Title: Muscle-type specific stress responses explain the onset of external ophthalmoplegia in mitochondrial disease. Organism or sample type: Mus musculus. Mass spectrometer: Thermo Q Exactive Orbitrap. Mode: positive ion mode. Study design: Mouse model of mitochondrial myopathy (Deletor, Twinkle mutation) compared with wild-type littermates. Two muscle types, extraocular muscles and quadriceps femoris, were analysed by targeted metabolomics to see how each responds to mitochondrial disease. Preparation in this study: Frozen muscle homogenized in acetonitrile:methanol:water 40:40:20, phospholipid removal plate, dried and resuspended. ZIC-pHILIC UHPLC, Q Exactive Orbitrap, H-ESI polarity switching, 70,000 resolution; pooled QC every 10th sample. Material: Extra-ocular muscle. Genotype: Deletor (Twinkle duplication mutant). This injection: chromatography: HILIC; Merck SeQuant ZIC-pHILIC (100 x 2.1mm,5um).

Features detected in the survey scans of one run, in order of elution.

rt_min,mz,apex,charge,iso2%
11.44,497.056,1.8e5,-,-
11.44,264.040,1.7e5,-,-
11.44,430.085,1.4e5,-,-
11.44,73.065,1.2e5,-,-
11.46,248.053,1.3e6,1,-
11.46,204.087,3.7e5,-,-
11.46,132.037,3.1e5,-,-
11.46,132.119,2.0e5,-,-
11.46,336.069,1.9e5,-,-
11.46,118.082,1.6e5,-,-
11.46,458.081,1.2e5,-,-
11.46,188.128,1.2e5,-,-
11.46,97.028,1.0e5,-,-
11.46,291.119,1.0e5,-,-
11.48,608.089,1.3e6,1,-
11.48,625.115,8.1e5,-,-
11.48,205.082,6.7e5,-,-
11.48,117.066,2.9e5,-,-
11.48,116.011,2.8e5,-,-
11.48,302.063,2.1e5,-,-
11.48,132.094,1.5e5,-,-
11.48,67.029,1.4e5,-,-
11.48,239.081,1.4e5,-,-
11.48,268.103,1.3e5,-,-
11.48,173.081,1.3e5,-,-
11.48,202.107,1.1e5,-,-
11.48,150.128,9.2e4,-,-
11.50,213.098,1.8e6,-,-
11.50,325.043,1.8e6,-,-
11.50,315.059,3.4e5,-,-
11.50,203.114,2.8e5,-,-
11.50,279.159,1.2e5,-,-
11.50,384.056,1.2e5,-,-
11.50,239.149,1.1e5,-,-
11.52,194.085,2.0e6,-,-
11.52,116.071,4.5e5,-,-
11.52,284.053,3.9e5,-,-
11.52,164.092,3.5e5,-,-
11.52,164.107,3.4e5,-,-
11.52,112.087,1.9e5,-,-
